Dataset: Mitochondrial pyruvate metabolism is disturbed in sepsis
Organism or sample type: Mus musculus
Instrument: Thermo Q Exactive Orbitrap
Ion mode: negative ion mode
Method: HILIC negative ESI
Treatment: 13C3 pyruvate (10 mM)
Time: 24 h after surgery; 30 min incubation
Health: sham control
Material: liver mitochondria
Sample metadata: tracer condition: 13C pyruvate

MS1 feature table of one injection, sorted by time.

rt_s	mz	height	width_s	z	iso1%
1281	286.237	2.0e6	31	1	19
1281	246.134	8.8e5	21	-	-
1282	113.097	8.0e6	21	1	8
1282	143.071	2.8e6	27	1	7
1285	210.149	1.1e7	23	-	-
1285	214.144	2.3e6	23	-	-
1286	253.049	9.4e5	17	-	-
1287	211.153	1.5e6	21	-	-
1288	130.944	1.5e7	5	1	1
1288	115.040	4.8e6	377	-	-
1288	269.113	6.6e5	25	-	-
1289	214.108	2.4e6	35	1	12
1289	244.118	1.2e6	31	1	15
1292	244.154	1.2e7	21	1	13
1293	130.944	1.3e7	6	-	-
1293	130.087	6.6e5	43	-	-
1295	298.237	6.1e5	25	-	-
1297	174.077	6.5e5	20	-	-
1298	173.081	3.3e6	28	1	8
1299	130.944	1.3e7	3	-	-
1300	395.147	6.8e5	82	-	-
1300	464.104	5.9e5	85	-	-
1300	242.102	8.8e5	60	-	-
1300	134.894	4.6e5	36	-	-
1302	298.128	6.9e5	34	-	-
1302	172.106	4.8e5	38	-	-
1303	821.181	1.3e6	14	1	27
1306	213.132	3.6e6	19	-	-
1306	128.108	1.9e6	21	-	-
1306	216.123	1.2e6	20	-	-
1307	171.102	5.1e6	39	-	-
1307	184.097	4.6e6	23	1	10
1307	153.055	2.0e6	102	-	-
1307	277.154	1.2e6	17	1	17
1307	317.206	5.4e5	34	-	-
1309	441.295	4.9e5	16	-	-
1309	130.944	1.2e7	4	-	-
1312	156.103	1.4e7	24	1	9
1312	288.180	1.2e7	35	1	14
1312	274.165	1.7e6	30	1	15
1312	230.139	1.3e6	24	-	-
1313	192.139	1.5e6	28	-	-
1313	280.154	8.6e5	38	-	-
1313	264.136	8.0e5	27	-	-
1318	194.118	6.5e5	25	-	-
1319	130.944	1.3e7	8	-	-
1320	211.097	5.3e5	31	-	-
1325	311.138	6.0e5	16	-	-
1326	130.944	1.2e7	6	1	1
1326	272.185	5.9e6	25	1	15
1327	199.097	8.0e5	31	-	-
1327	285.225	6.5e5	28	-	-
1331	302.260	5.0e5	21	-	-
1331	273.181	5.9e5	27	-	-
1332	130.944	1.2e7	2	-	-
1332	198.113	2.3e6	97	1	11
1332	168.139	2.2e6	16	-	-
1332	284.221	4.0e6	28	-	-
1332	325.247	5.1e5	32	-	-
1332	269.121	4.7e5	49	-	-
1333	158.118	6.9e6	57	1	8
1333	301.256	6.8e6	24	-	-
1333	286.237	2.2e6	29	1	17
1333	154.124	7.2e5	25	-	-
1334	230.102	5.0e6	19	1	11
1334	185.081	3.1e6	50	1	11
1334	231.170	5.0e5	25	-	-
1335	227.176	1.4e6	30	-	-
1337	766.105	3.0e6	14	1	23
1338	382.548	1.8e6	15	-	-
1338	174.113	1.2e6	35	-	-
1339	116.928	1.0e7	17	-	-
1340	269.087	8.9e6	31	-	-
1340	224.128	4.4e6	58	1	13
1340	268.118	3.3e6	51	-	-
1340	125.061	2.0e6	51	-	-
1340	201.124	1.4e6	18	-	-
1340	286.128	8.0e5	92	-	-
1340	255.134	6.6e5	18	-	-
1340	196.061	4.3e6	16	-	-
1340	226.108	1.7e6	57	-	-
1340	115.919	9.7e5	5	-	-
1340	383.050	5.0e5	13	-	-
1342	130.944	1.4e7	14	-	-
1343	240.123	4.7e6	98	-	-
1343	142.087	3.8e6	29	1	8
1344	241.127	6.4e5	34	-	-
1345	168.989	1.2e6	15	-	-
1345	212.979	6.1e5	14	-	-
1346	237.160	9.7e5	20	-	-
1348	99.009	9.8e5	3	-	-
1349	213.124	2.5e6	17	1	11
1350	283.165	5.4e5	23	-	-
1350	283.117	1.0e6	18	-	-
1351	314.268	7.8e5	18	1	25
1351	274.201	1.4e6	36	-	-
1351	254.085	7.7e5	21	-	-
1352	130.944	1.3e7	8	-	-
1353	185.118	4.9e5	23	-	-
1353	99.009	9.3e5	6	-	-
1353	209.118	7.7e5	28	-	-
1354	157.087	6.9e6	73	-	-
1354	266.138	1.4e6	25	-	-
1357	209.165	7.6e6	24	1	13
1357	810.122	6.0e6	12	1	24
1357	270.242	5.9e6	29	1	17
1357	201.076	2.1e6	19	1	9
1357	191.019	1.3e6	20	-	-
1357	808.115	1.1e6	13	1	35
1357	88.988	5.8e5	17	-	-
1357	832.103	5.7e5	13	-	-
1358	404.557	2.5e6	13	2	26
1360	209.129	6.4e5	23	-	-
1360	271.056	5.8e5	14	-	-
1361	90.019	6.1e6	528	-	-
1361	212.137	8.5e5	24	-	-
1363	261.152	9.1e5	16	-	-
1364	214.144	9.7e6	5	-	-
1364	99.009	1.0e6	4	-	-
1365	130.944	1.4e7	16	-	-
1365	260.149	7.2e6	16	-	-
1365	185.129	1.3e6	21	-	-
1365	264.123	1.2e6	21	-	-
1366	356.205	8.7e5	24	-	-
1368	278.115	1.4e6	18	-	-
1368	302.159	1.0e6	27	-	-
1368	139.113	5.6e5	16	-	-
1370	183.102	3.0e6	15	1	12
1370	178.087	1.0e6	27	-	-
1370	358.057	5.5e5	17	-	-
1370	115.076	1.9e6	21	-	-
1372	230.175	1.4e6	26	-	-
1372	280.112	4.6e5	17	-	-
1372	127.076	4.7e6	28	-	-
1374	210.076	1.1e7	15	1	11
1374	284.185	3.0e6	18	-	-
1374	113.061	2.6e6	25	-	-
1374	85.029	2.1e6	117	-	-
1374	450.070	1.1e6	14	-	-
1374	330.154	7.2e5	18	-	-
1375	258.133	1.3e7	21	1	14
1375	254.102	1.3e6	31	1	13
1375	99.009	9.6e5	11	-	-
1375	901.146	5.6e5	16	-	-
1377	471.270	8.4e5	12	1	28
1377	73.029	4.8e6	5	-	-
1377	327.263	2.2e6	18	-	-
1378	441.295	1.1e6	14	1	26
1378	328.047	6.5e5	16	-	-
1379	455.275	1.5e6	14	1	25
1379	422.202	1.3e6	14	1	16
1379	294.130	8.8e5	15	-	-
1379	125.097	7.7e5	22	-	-
1379	237.123	5.1e5	20	-	-
1379	457.290	4.9e5	17	-	-
1380	156.139	1.9e6	14	-	-
1380	425.264	1.8e6	9	1	23
1380	441.259	6.9e5	10	-	-
1381	285.180	1.5e6	33	-	-
1381	188.092	1.9e6	36	-	-
1381	99.009	9.7e5	26	-	-
1382	73.029	5.8e6	9	1	4
1382	169.087	2.4e6	18	1	13
1382	226.136	1.0e6	11	-	-
1383	128.108	1.2e7	3	-	-
1383	511.338	6.6e5	20	-	-
1383	241.107	5.5e5	48	-	-
1385	469.291	2.2e6	14	-	-
1385	239.147	4.7e5	74	-	-
1385	461.262	4.7e5	10	-	-
1385	439.280	4.2e6	11	1	25
1385	455.311	1.9e6	15	-	-
1385	467.275	5.3e5	14	-	-
1386	226.138	2.6e6	5	-	-
1386	226.134	6.4e5	4	-	-
1387	475.278	7.2e5	13	-	-
1387	415.243	5.1e5	14	-	-
1387	470.294	5.8e5	13	-	-
1388	73.029	5.1e6	9	-	-
1388	227.141	1.5e6	17	-	-
1388	220.133	7.0e5	30	-	-
1388	497.322	5.1e5	14	-	-
1388	453.295	8.4e6	12	1	27
1388	436.218	3.1e6	18	-	-
1388	481.291	1.3e6	14	1	32
1388	456.314	5.2e5	15	-	-
1388	262.120	5.0e5	18	-	-
1389	308.146	1.9e6	16	1	17
1389	209.105	1.1e6	29	-	-
1389	525.354	9.7e5	18	-	-
1390	226.138	2.6e6	10	-	-
1390	271.165	5.1e5	37	-	-
1391	238.144	3.4e6	77	-	-
1391	129.092	1.5e6	49	-	-
1391	165.055	5.1e5	17	-	-
1392	260.149	1.0e7	18	1	13
1392	226.150	3.0e6	6	1	13
1392	580.432	6.6e5	10	-	-
1392	493.327	4.9e5	20	-	-
1392	507.343	1.8e6	15	-	-
1392	322.131	1.5e6	17	-	-
1393	353.278	7.5e6	19	1	23
1393	270.242	5.7e6	20	-	-
1393	223.144	4.9e6	20	1	14
1393	226.151	1.6e6	10	1	24
1393	354.062	1.0e6	13	-	-
1393	328.247	9.5e5	24	-	-
1393	437.221	5.6e5	15	-	-
1393	450.296	5.5e5	14	-	-
1393	194.082	5.0e5	60	-	-
1394	244.118	1.6e6	23	-	-
1394	262.180	8.5e5	28	-	-
1395	271.246	9.9e5	21	-	-
1396	201.113	1.7e6	24	-	-
1396	508.346	6.8e5	12	-	-
1396	225.100	6.4e5	18	-	-
1397	539.333	5.7e5	13	-	-
1399	282.133	3.4e6	18	-	-
1399	271.154	1.0e6	22	-	-
1399	372.200	9.4e5	19	1	29
1400	172.134	4.5e5	30	-	-
1400	315.118	6.4e5	18	-	-
1401	325.175	7.2e5	18	-	-
1401	283.136	5.6e5	14	-	-
1403	301.211	1.4e6	23	1	16
1404	241.191	9.0e5	36	-	-
1404	210.113	5.6e6	17	-	-
1404	224.092	1.3e6	16	-	-
1404	99.009	8.5e5	3	-	-
1405	180.103	2.3e6	16	-	-
1405	314.195	2.2e6	24	-	-
1405	223.082	1.1e6	124	-	-
1405	245.158	6.4e5	19	-	-
1407	300.143	1.0e6	47	-	-
1407	211.116	6.8e5	15	-	-
1407	298.164	1.5e6	64	-	-
1408	185.118	7.7e5	33	-	-
1408	198.088	7.5e5	13	-	-
1409	99.009	9.7e5	5	-	-
1411	314.159	1.3e6	72	-	-
1411	139.076	5.2e6	18	1	10
1411	244.154	4.7e6	23	-	-
1411	215.128	4.4e6	16	1	11
1411	258.170	9.7e5	32	-	-
1411	226.150	5.2e5	17	-	-
1412	282.206	1.4e6	31	1	22
1412	344.261	4.7e5	29	-	-
1413	379.294	1.0e6	20	-	-
1414	283.237	8.4e5	34	-	-
1414	196.097	1.9e6	34	-	-
1414	251.115	7.7e5	18	-	-
1415	399.321	4.3e6	32	1	25
1415	343.258	2.6e6	31	-	-
1415	206.118	3.1e6	20	1	13
1415	329.206	5.1e5	24	-	-
1418	127.113	1.8e6	16	-	-
1418	352.156	1.0e6	104	-	-
1420	266.175	1.3e7	18	1	17
1422	156.103	1.3e7	36	-	-
1422	99.009	8.9e5	2	-	-
1422	212.165	8.4e6	25	-	-
1423	340.210	1.4e7	49	1	20
1423	238.108	1.1e6	23	-	-
1423	343.185	6.9e5	18	-	-
1424	288.180	9.9e6	29	-	-
1424	213.168	1.0e6	24	-	-
1424	316.166	8.5e5	17	-	-
1424	295.201	7.0e5	28	-	-
1424	99.009	1.0e6	9	-	-
1427	168.139	1.1e6	30	-	-
1429	224.165	1.4e6	33	-	-
1429	411.321	1.2e6	17	1	28
1429	252.087	5.8e5	15	-	-
1429	264.123	1.5e6	18	-	-
1430	270.133	6.3e6	17	1	13
1430	207.150	2.9e6	29	1	12
1430	253.155	2.9e6	26	-	-
1430	220.097	2.0e6	14	1	15
1430	208.097	6.5e5	36	-	-
1430	276.136	4.8e5	12	-	-
1430	274.128	1.1e6	32	-	-
1432	209.066	3.8e6	138	-	-
1432	123.081	1.5e6	17	-	-
1432	339.299	1.2e6	30	-	-
1432	287.196	8.5e5	21	-	-
1433	141.092	1.0e7	28	1	9
1433	300.180	9.1e6	18	1	17
1433	213.112	6.8e6	13	1	12
1433	222.149	2.7e6	25	-	-
1433	169.123	9.8e5	16	-	-
1434	260.149	5.7e6	15	1	13
1434	299.232	5.9e5	26	-	-
1434	225.112	5.8e5	34	-	-
1435	242.175	8.1e6	20	1	14
1435	285.253	6.1e5	25	-	-
1436	313.211	2.9e6	20	1	17
1436	242.131	1.3e6	11	-	-
1437	327.263	1.1e6	25	1	21
1437	582.448	5.5e5	15	-	-
1438	483.306	1.7e6	13	1	28
1438	242.128	6.2e5	12	-	-
1439	192.139	9.9e5	36	-	-
1440	196.134	5.5e6	19	1	13
1440	557.344	7.9e5	15	-	-
1441	471.306	7.8e5	18	1	28
1441	242.132	2.8e6	6	-	-
1442	253.191	6.6e5	18	-	-
1442	224.092	2.4e6	16	1	13
1442	272.149	1.4e6	22	-	-
1442	305.133	6.8e5	17	-	-
1443	114.092	1.5e6	22	-	-
1443	324.140	1.4e6	14	1	18
1443	355.258	1.3e6	19	1	30
1443	97.066	5.8e5	15	-	-
1443	342.062	4.9e6	17	1	11
1443	198.149	2.0e6	21	-	-
1443	243.136	1.5e6	15	-	-
1443	507.268	6.6e5	11	-	-
1443	483.270	6.1e5	11	-	-
1443	152.144	4.8e5	14	-	-
1443	338.125	4.6e5	18	-	-
1444	537.317	1.3e6	11	-	-
1444	247.154	4.6e5	13	-	-
1445	541.348	1.0e6	34	-	-
1445	140.108	1.6e6	19	-	-
1445	251.131	5.8e5	15	-	-
1446	244.145	2.9e6	15	-	-
1446	242.133	2.8e6	10	-	-
1446	452.212	3.3e6	16	1	17
1446	274.201	2.1e6	16	1	17
1446	354.190	1.3e6	17	1	24
1446	270.090	1.2e6	133	-	-
1447	270.206	1.8e6	14	1	16
1447	330.226	1.7e6	15	1	20
1447	271.084	1.0e6	81	-	-
1447	527.333	7.0e5	17	-	-
1447	513.354	1.1e6	12	1	28
1447	242.148	9.5e5	10	-	-
1448	285.261	7.4e6	15	1	9
1448	223.144	1.9e6	15	-	-
1449	269.087	1.4e7	123	-	-
1449	324.191	7.2e5	14	-	-
1449	316.211	4.7e5	40	-	-
1450	73.029	5.3e6	3	-	-
1451	242.150	5.1e5	13	-	-
1452	302.195	1.9e6	76	1	21
1453	270.086	1.5e6	131	-	-
1453	281.185	1.2e6	36	1	19
1453	437.220	7.2e5	2	-	-
1453	240.159	1.1e7	17	1	14
1453	199.133	1.0e6	23	-	-
1454	522.326	4.9e5	15	-	-
1454	497.358	9.8e5	13	1	37
1455	469.291	1.0e7	11	1	27
1455	521.322	1.5e6	15	-	-
1455	509.322	5.5e5	25	-	-
1456	436.218	7.3e6	14	1	17
1456	297.180	1.6e6	18	-	-
1456	455.311	1.2e6	24	-	-
1456	491.273	1.0e6	10	-	-
1456	497.322	6.0e5	27	-	-
1457	553.312	5.7e5	15	-	-
1457	456.304	4.9e5	14	-	-
1457	497.285	4.8e5	14	-	-
1457	326.068	2.0e6	14	-	-
1457	326.159	9.0e5	24	-	-
1457	570.339	4.6e5	13	-	-
1458	467.311	1.4e6	17	1	35
1458	342.153	4.6e5	16	-	-
1458	73.029	1.2e7	2	-	-
1458	438.214	5.4e5	15	-	-
1459	475.278	7.8e6	14	-	-
1459	308.146	4.5e6	22	1	16
1459	128.108	4.1e6	18	1	10
1459	270.170	4.0e6	33	1	16
1459	227.141	3.4e6	16	-	-
1459	262.120	1.6e6	21	-	-
1459	322.131	1.3e6	23	-	-
1459	652.489	1.1e6	17	1	35
1459	311.120	7.8e5	13	-	-
1459	580.433	4.9e5	15	-	-
1459	628.282	4.8e5	19	-	-
1459	182.154	2.7e6	16	-	-
1459	126.129	2.1e6	15	-	-
1459	406.206	8.4e5	16	-	-
1459	284.102	5.8e5	25	-	-
1459	524.341	5.0e5	14	-	-
1460	493.327	6.8e5	23	-	-
1460	388.195	6.5e5	15	-	-
1461	450.233	5.4e5	23	-	-
1461	133.923	4.8e5	13	-	-
1461	455.301	3.9e6	14	-	-
1461	495.342	6.6e5	23	-	-
1462	507.343	1.0e6	25	1	31
1462	229.151	6.3e5	15	-	-
1462	249.031	5.7e5	10	-	-
1463	476.281	2.1e6	14	-	-
1463	523.338	1.5e6	37	-	-
1463	324.119	1.1e6	20	-	-
1463	508.338	8.3e5	22	-	-
